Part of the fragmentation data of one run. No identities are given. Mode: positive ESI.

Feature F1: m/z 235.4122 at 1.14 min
147.0547 217
157.0658 285
159.0763 999
175.0846 567
176.0781 280
185.0603 410
189.1028 623
191.1042 749
203.0999 474
217.0627 236

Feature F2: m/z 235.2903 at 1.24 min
131.1108 261
157.0133 325
159.0945 999
175.0886 669
176.0739 416
185.0080 289
189.0766 894
191.1110 762
193.0450 343
203.1260 465

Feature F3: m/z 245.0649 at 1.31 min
120.0804 999
161.0918 123
175.1302 140
186.1900 627
189.1584 111
199.1430 129
215.0199 191
217.0365 611
225.1238 134
226.1161 143

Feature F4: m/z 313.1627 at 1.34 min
124.1431 610
133.0309 899
139.1076 576
216.2717 559
237.2224 999
250.9678 580
253.8959 537
266.9928 476
293.8198 485
295.1578 942

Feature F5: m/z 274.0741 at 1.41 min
144.0261 712
145.0787 130
185.9594 37
242.0125 999
242.3029 37
242.9796 57
255.0553 159
256.0211 481
256.1782 74
257.0673 92

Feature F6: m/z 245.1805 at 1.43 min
119.0529 153
120.0278 999
186.2136 949
187.1592 453
199.1172 192
215.0341 355
216.0256 146
217.0573 874
221.0221 148
227.0638 242

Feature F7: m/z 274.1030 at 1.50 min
143.1306 23
144.0272 574
145.1163 28
189.0763 30
242.0450 999
242.9533 93
253.9293 24
255.0944 179
256.0735 383
257.0437 78

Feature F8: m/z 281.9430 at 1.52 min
123.0746 187
149.1007 276
163.1376 203
180.0261 772
191.0212 202
245.1762 183
247.2029 999
263.1155 365
264.0629 260
265.1951 655

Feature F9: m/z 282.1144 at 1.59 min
137.1569 126
144.9551 132
149.0256 181
163.1017 181
180.0025 553
191.0867 167
247.2022 999
248.0844 187
263.2028 230
265.1912 643

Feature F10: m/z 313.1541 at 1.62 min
109.0260 647
191.0608 808
219.2330 867
237.1639 719
253.9517 748
262.0840 538
276.1649 656
294.1328 684
295.2179 677
296.9286 999

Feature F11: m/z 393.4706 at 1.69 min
211.2014 164
251.1402 222
267.1370 176
268.1428 999
269.1509 487
335.0820 174
335.3023 152
352.1482 115
375.1331 153
376.1611 112

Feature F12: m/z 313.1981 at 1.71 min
103.0130 930
133.0236 762
219.1779 720
235.1726 717
253.1170 804
253.8948 999
257.2597 730
269.1573 848
294.0290 766
295.1133 881

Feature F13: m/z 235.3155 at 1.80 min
131.0647 271
147.0640 210
157.1223 382
159.1127 999
175.0874 601
176.1015 329
185.0618 282
189.0565 763
191.0834 677
203.0931 394

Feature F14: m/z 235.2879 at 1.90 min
147.0909 320
157.1520 331
159.0826 904
175.0511 819
185.0987 500
189.0890 940
191.0946 999
203.0705 613
207.0635 507
217.0439 329

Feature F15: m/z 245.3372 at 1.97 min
120.1090 999
131.0722 127
143.9568 61
145.0533 58
186.1565 312
215.1167 133
217.0493 579
225.0435 133
225.7419 78
232.9906 59

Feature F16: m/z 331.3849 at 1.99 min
191.0775 49
253.1918 41
276.1198 28
277.1578 31
295.1274 177
296.1310 48
313.2478 999
314.2003 210
317.8321 29
329.8438 29

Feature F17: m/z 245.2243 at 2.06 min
120.1028 999
161.0479 311
182.9815 229
185.0701 326
187.0888 185
199.0023 354
204.8876 172
215.0995 164
216.9923 746
217.1414 201

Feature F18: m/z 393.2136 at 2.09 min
148.9967 136
266.1158 148
267.1312 742
268.1369 999
269.1588 709
291.1500 303
335.3056 189
373.0252 116
375.0797 221
376.1888 220

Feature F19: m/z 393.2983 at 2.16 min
148.9598 113
227.0882 146
251.1708 148
253.1015 187
267.1475 320
268.1290 999
269.1490 407
372.1341 114
375.3032 248
376.2159 135

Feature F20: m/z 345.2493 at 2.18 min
189.2374 223
267.2374 265
277.1129 161
295.1967 619
300.9722 159
313.1249 425
314.1924 343
325.2303 215
327.2465 999
328.1701 210

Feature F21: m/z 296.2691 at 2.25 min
147.0556 83
192.0599 76
245.9772 120
253.0218 69
263.2134 67
264.0495 999
264.9755 95
277.1630 104
278.0145 596
279.2174 243

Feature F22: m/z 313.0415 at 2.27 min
133.0597 977
145.1436 786
191.1076 999
237.1723 913
238.1469 552
251.1887 600
283.9905 539
293.0104 786
294.0264 602
295.1353 492

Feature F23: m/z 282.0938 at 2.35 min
149.0768 201
163.1338 178
177.0663 181
180.0531 568
193.9616 187
205.0353 193
247.2531 999
248.0218 460
264.1422 246
265.1823 696

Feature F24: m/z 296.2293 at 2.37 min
193.0197 174
234.9267 160
245.9912 332
251.0384 101
254.8188 140
264.0336 999
264.9940 119
277.2269 220
278.0650 584
279.0490 120

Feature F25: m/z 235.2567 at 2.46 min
147.1202 367
157.0806 479
159.0902 999
175.1295 611
185.0721 531
189.0552 678
191.1421 826
203.0255 433
207.0620 366
217.1049 380

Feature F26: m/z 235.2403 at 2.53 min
131.0719 384
147.1547 393
157.0615 354
159.0914 999
175.0681 593
176.1157 383
185.0857 480
189.1269 762
191.1055 635
203.0520 654

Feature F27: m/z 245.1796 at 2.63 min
120.0364 541
171.1670 143
185.0126 153
186.1812 440
199.1631 125
200.1389 86
215.0964 150
217.0819 999
226.9505 134
227.2287 83

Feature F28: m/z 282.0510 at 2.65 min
177.0535 300
180.0111 190
187.0509 344
202.0247 280
205.0160 389
208.0305 999
220.0930 255
247.1652 452
247.9927 272
265.1774 274

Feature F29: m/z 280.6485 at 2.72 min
159.0927 162
161.0781 209
177.0771 313
179.0705 207
187.0439 575
202.0732 358
205.0294 407
208.0782 999
220.0265 166
248.0536 189

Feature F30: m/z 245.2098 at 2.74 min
120.0863 999
186.2404 334
197.8969 86
203.0711 119
214.0839 103
215.0615 242
215.9881 209
217.0398 479
228.0845 84
243.3045 85

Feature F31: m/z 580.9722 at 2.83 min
210.1469 12
271.9920 105
300.9993 13
302.0189 999
303.0454 124
337.9907 11
489.0222 17
546.0088 20
548.9344 27

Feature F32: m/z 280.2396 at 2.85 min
161.0517 284
177.0284 382
178.0680 207
179.0622 261
187.0163 566
202.0396 434
205.0346 617
208.0491 999
220.0735 186
248.0502 239

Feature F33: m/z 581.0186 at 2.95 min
272.0413 105
301.1440 14
302.0282 999
303.0202 144
335.0072 13
534.0221 11
545.9818 55
548.0037 17
548.9948 27
565.2140 15

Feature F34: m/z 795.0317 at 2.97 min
502.0282 59
505.0545 51
520.0473 94
530.0027 245
530.9635 54
546.0380 59
547.0715 44
547.9974 999
548.9880 238
572.1791 42

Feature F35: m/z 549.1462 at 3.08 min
269.0699 356
437.9806 376
439.0368 999
440.0649 211
490.0902 208
503.1006 177
512.0271 228
520.9807 186
528.9342 183
530.9654 411

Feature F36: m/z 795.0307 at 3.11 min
529.9972 830
534.8011 697
548.0303 864
557.3656 638
730.5913 702
731.8620 845
736.3982 706
746.8954 714
747.8645 794
776.0098 999

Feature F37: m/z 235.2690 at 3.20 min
147.1066 339
157.0692 391
159.0606 999
175.1041 523
176.1099 309
185.1274 489
189.1064 707
191.1656 587
203.0780 568
217.0926 318

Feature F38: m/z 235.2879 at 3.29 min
131.0239 343
157.0384 520
159.0978 999
175.0789 718
176.1456 276
185.0363 390
189.0521 739
191.1159 785
193.1742 292
203.0529 804

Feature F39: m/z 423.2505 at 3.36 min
362.2009 368
378.0771 294
381.0278 491
400.1086 617
400.3892 523
404.1192 999
405.0651 733
405.2601 334
407.1251 288
414.0845 292

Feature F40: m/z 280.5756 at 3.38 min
159.0782 360
161.0580 321
163.0573 281
177.0861 620
178.0649 373
179.0410 836
187.0329 843
202.0671 798
205.0251 700
208.0509 999

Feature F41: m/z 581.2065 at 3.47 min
198.9082 69
254.0139 127
269.9586 72
271.0297 233
272.0328 490
273.0388 53
301.1867 59
302.0503 999
303.0253 159
348.1445 43

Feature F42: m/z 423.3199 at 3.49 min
298.2040 385
335.0668 325
337.1045 330
361.1536 718
362.9861 498
367.2409 458
379.1280 999
403.0627 321
404.1420 945
405.1111 607

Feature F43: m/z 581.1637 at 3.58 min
269.0322 260
302.0417 999
302.9706 358
369.9071 380
489.9296 281
515.8539 267
517.0455 360
518.1790 287
529.0872 613
563.0007 416

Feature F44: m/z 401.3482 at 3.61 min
133.0711 999
145.0694 628
177.0802 567
195.0465 320
207.0421 352
215.0861 308
251.0628 692
295.1097 564
313.1114 605
357.1423 568

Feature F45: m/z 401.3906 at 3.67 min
133.0536 999
145.0477 506
177.0553 437
189.0098 352
195.0320 520
207.0279 327
251.1129 384
295.1464 256
313.1493 645
357.1522 356

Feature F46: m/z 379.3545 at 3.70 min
136.1139 498
171.0245 432
201.0743 490
248.0044 608
318.0032 999
319.3033 422
320.8914 488
335.1366 706
344.1097 443
360.9993 958

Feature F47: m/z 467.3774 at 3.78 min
157.0719 175
336.0845 206
361.2308 212
379.1913 333
419.0042 182
423.1591 999
432.1866 170
447.1133 231
448.1975 372
449.2138 230

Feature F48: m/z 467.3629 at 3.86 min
240.9996 190
256.9782 336
317.1935 378
334.2430 214
350.9283 294
369.1391 323
406.0533 210
423.1847 999
448.2716 258
448.8985 268

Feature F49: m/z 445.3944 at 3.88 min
133.0885 980
145.0765 755
177.0564 621
189.0517 496
215.0739 431
239.0982 623
251.0884 644
295.0706 558
357.1243 999
401.1905 958

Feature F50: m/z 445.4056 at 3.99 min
133.0699 999
145.0599 477
177.0595 685
189.0427 455
215.0643 374
239.0977 384
251.0656 585
295.0740 393
357.1459 482
401.1613 781

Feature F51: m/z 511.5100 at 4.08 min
203.9592 108
301.0847 124
361.0570 258
379.1048 152
405.1802 353
449.1536 280
467.1360 999
468.2410 114
492.2792 165
493.2961 135

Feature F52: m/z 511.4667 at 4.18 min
321.9966 231
361.2195 278
405.1234 696
423.1559 439
449.1315 245
467.1936 999
468.0418 247
492.3922 337
493.0830 479
495.1166 322

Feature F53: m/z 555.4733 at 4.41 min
199.0530 384
245.0725 232
303.0754 257
317.0531 318
423.2059 599
494.0844 265
511.1323 898
511.2839 381
512.2255 482
537.2399 999

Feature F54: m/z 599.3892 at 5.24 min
511.1519 503
549.9240 346
553.4685 377
555.1743 999
565.9446 357
580.1830 835
581.1447 344
582.0453 291
589.6121 290
597.1787 331

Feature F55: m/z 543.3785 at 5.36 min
252.9941 35
338.0463 104
339.1175 12
398.1026 999
399.0900 158
400.0701 28
483.1362 75
484.1643 11

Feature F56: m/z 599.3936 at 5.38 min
303.0270 190
449.1605 435
470.9151 247
535.7128 269
537.2809 271
555.2164 999
563.9794 204
569.6271 266
580.1151 323
581.2705 275

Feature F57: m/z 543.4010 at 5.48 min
168.0382 25
253.0532 59
338.0764 130
339.0788 22
398.1033 999
399.0841 112
400.0359 18
483.1196 90
484.1313 21
525.1078 17

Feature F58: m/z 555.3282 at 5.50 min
405.1183 500
493.1391 529
502.2104 575
503.6147 483
511.1551 999
536.1942 958
537.0899 570
537.2550 654
538.1376 675
539.1067 456

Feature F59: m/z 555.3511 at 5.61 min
440.1808 472
493.2122 590
511.2474 782
512.1892 410
515.0425 456
536.1062 999
537.0618 631
538.2344 525
539.1019 568
544.5534 428

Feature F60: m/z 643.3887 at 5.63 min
488.1438 305
556.1692 290
581.1924 215
599.2018 723
623.0891 923
623.2697 230
623.8824 197
624.1287 999
625.1400 507
641.2596 217

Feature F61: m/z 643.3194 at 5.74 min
287.0699 394
462.0916 248
581.2114 341
593.1218 263
599.2538 770
600.3132 210
608.9800 196
623.1721 427
624.1139 999
625.1531 745

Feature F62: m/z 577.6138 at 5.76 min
177.0580 817
215.0557 451
221.0963 471
239.2363 486
245.0692 366
371.1982 496
489.2337 711
533.1901 999
558.0283 701
559.1782 979

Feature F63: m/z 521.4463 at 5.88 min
358.0619 137
359.0168 46
376.1050 31
443.1058 47
461.2043 39
475.1737 64
502.2181 26
503.1357 999
503.7037 47
504.1233 285

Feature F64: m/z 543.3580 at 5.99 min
229.1013 161
252.9912 127
338.0479 77
398.0935 999
399.1062 231
400.1111 43
483.0346 70
524.1451 52
525.1890 59
526.1732 68

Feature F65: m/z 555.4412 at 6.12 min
490.2691 328
493.1171 354
511.1736 821
512.1512 365
520.1193 289
526.1473 395
536.1338 481
537.1031 750
538.2284 999
539.0416 400

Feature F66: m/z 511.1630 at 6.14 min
282.1168 408
395.2065 723
396.0510 870
449.1566 530
467.2301 739
481.1076 474
491.1674 835
492.1707 999
493.1952 830
494.0197 426

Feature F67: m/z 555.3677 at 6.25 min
373.9409 235
405.1574 228
412.1367 265
493.2956 182
496.8391 197
511.2475 999
520.0956 260
524.8198 197
536.1431 302
537.1354 255

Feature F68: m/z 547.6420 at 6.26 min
232.9011 59
292.9444 84
360.0103 231
361.9804 104
420.0338 999
421.0329 150
422.0268 441
460.0340 102
528.0643 90
529.0964 53

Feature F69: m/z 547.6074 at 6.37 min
232.8766 82
234.8886 41
292.9249 73
295.0087 53
360.0099 240
361.9877 79
420.0196 999
421.0370 208
422.0290 393
460.0759 80

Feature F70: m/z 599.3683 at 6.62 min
346.7051 263
350.1360 377
423.2172 294
493.1254 301
555.2023 999
556.1669 613
568.1495 279
580.2568 666
581.1544 697
581.4401 290

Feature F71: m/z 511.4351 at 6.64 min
379.1006 453
467.2155 999
476.1465 430
491.9339 489
492.3652 530
492.9905 502
493.2249 810
493.4480 440
494.1631 747
495.0908 833

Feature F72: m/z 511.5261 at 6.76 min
383.0512 368
398.1191 763
467.1855 951
467.9823 380
480.1514 658
482.0628 547
492.1089 999
493.2228 673
494.2411 397
495.1300 758

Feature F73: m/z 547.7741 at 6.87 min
232.9422 66
292.9915 64
299.9609 49
360.0097 197
361.9850 101
420.0081 999
421.0399 202
422.0263 319
460.0464 112
462.0972 38

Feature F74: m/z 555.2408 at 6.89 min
222.0587 999
223.0719 239
235.0600 422
405.2094 376
511.1577 656
512.1650 235
535.0819 268
536.2456 519
537.2169 284
538.1918 274

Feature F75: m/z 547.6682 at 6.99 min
232.9364 60
292.9722 87
359.9663 228
360.9692 58
361.9781 130
420.0232 999
421.0320 192
422.0041 405
460.0323 112
462.0301 69

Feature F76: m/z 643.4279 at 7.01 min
555.1013 368
555.3137 481
599.1919 999
600.0815 338
624.0758 562
625.0271 360
625.3501 527
626.0636 751
626.2755 443
627.1432 545

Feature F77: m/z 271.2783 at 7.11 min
177.0548 616
217.1763 802
235.1779 795
240.1468 488
248.9390 707
250.9059 755
251.1223 734
252.0074 912
253.1868 999
258.0842 366

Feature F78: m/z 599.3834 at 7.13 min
434.0138 364
467.2071 348
512.1574 347
555.1691 946
556.2661 473
562.2169 409
579.8997 361
580.1656 999
581.2234 529
582.1628 599

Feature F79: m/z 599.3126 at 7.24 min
449.2577 474
467.3318 563
469.1116 420
525.3116 569
537.1555 396
555.1794 999
556.2939 540
579.3525 694
581.2548 645
582.0560 490

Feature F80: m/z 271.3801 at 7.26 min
139.0368 409
155.0365 174
174.9908 174
179.0529 177
218.1783 432
233.1163 183
235.1402 345
251.1972 999
252.1536 478
253.1095 600

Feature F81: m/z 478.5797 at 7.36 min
368.1053 82
406.3323 79
424.3094 160
425.3476 62
442.3259 83
443.2288 46
459.3377 91
460.2906 999
461.2849 273
462.2204 41

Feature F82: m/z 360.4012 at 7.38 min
205.0685 285
243.0103 666
301.0150 423
322.2780 379
323.2518 999
340.2380 709
341.0423 333
341.3012 444
343.1495 856
345.0851 333

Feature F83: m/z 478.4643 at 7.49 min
328.2532 823
329.2461 175
346.2885 949
347.2086 239
406.2452 281
424.2872 999
425.2842 242
442.2628 380
460.3043 926
461.2866 170

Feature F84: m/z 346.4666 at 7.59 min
264.2845 20
282.2847 46
310.2636 169
311.2803 32
328.2584 999
329.2285 249

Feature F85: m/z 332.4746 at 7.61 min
264.2429 11
266.2476 25
268.2502 18
282.3241 12
284.2660 84
296.1971 31
312.2727 142
313.2922 32
314.2407 999
315.2560 148

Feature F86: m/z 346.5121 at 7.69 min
264.2193 18
282.0200 13
282.2480 37
310.2291 142
311.2412 36
328.2493 999
328.7015 13
329.2569 176

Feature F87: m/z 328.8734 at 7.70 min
264.2495 430
265.2354 23
266.2621 120
275.2593 20
282.2672 693
283.2507 93
284.2407 217
310.2453 999
311.2426 74
312.1869 70

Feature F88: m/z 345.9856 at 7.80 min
241.1775 56
280.2626 237
281.2343 87
282.2828 63
298.2438 418
299.2376 112
310.2111 50
326.2334 999
327.2225 144
328.2811 178

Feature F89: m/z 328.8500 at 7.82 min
247.2069 65
264.2565 536
265.2635 118
266.2241 61
281.2882 596
282.2388 889
283.2336 199
284.2263 89
310.2241 999
311.2327 232

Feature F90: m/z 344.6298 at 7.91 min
240.2274 583
241.2130 205
280.2126 342
281.2377 88
282.2791 116
298.2537 522
299.2478 91
326.2260 999
327.2494 160
328.3215 148

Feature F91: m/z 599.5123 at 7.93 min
360.1462 540
449.1209 301
511.1707 302
531.3970 325
537.1694 417
555.2162 999
580.1454 446
581.2441 693
582.3916 303
583.2911 327

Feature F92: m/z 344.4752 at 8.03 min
240.2081 573
241.1843 122
280.2438 357
281.2494 137
282.2157 95
298.2355 558
299.2050 86
326.2382 999
327.2474 186
328.2191 70

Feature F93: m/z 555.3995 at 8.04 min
338.0741 242
349.1109 264
423.1090 377
492.2417 264
511.2018 367
518.2848 454
536.3397 999
537.1805 373
538.2462 848
539.2197 449

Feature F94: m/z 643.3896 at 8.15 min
348.1136 544
493.1819 407
582.0968 363
599.2556 999
600.1936 425
623.2862 572
624.1142 364
624.3502 607
625.2471 911
626.2776 554

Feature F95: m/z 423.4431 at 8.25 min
223.0483 428
277.0587 516
281.9593 390
295.0894 880
295.9814 396
351.1320 999
369.0505 451
382.1781 971
405.3905 390
406.1824 381

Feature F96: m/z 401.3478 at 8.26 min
129.0985 124
147.0747 42
183.0353 74
201.0348 999
202.0542 74
311.0932 147
329.0576 311
366.2216 95
383.1318 86
384.2522 139

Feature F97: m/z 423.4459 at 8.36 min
251.0713 300
295.0513 301
326.2500 377
350.2161 296
351.1024 427
369.1551 442
403.1711 275
404.3698 281
405.2180 999
406.2110 878

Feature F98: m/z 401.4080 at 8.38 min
129.0612 132
147.0345 99
182.9817 97
201.0716 999
311.0715 157
329.0818 257
354.2339 125
382.1454 158
383.2269 387
384.2363 182

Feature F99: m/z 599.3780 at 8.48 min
264.2365 339
500.2196 331
518.8969 437
537.2927 458
555.2208 942
556.3209 557
580.2306 999
581.1119 737
581.3569 385
582.2301 608

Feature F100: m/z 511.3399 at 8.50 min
236.0864 162
247.0622 189
438.1159 158
467.1904 429
491.3183 300
492.2033 664
494.3560 999
495.2505 249
500.8401 168
501.7614 205

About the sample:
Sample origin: Fungi
Acquired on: amaZon X
Preparation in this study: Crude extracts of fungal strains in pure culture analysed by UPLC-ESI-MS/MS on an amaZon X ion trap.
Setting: root endosphere isolate
Material: crude extract of pure fungal culture
Method: UPLC-ESI-MS/MS, amaZon X
Data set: Metabolomics-based chemotaxonomy of root endophytic fungi - UPLC-ESI-MS/MS dataset
MassIVE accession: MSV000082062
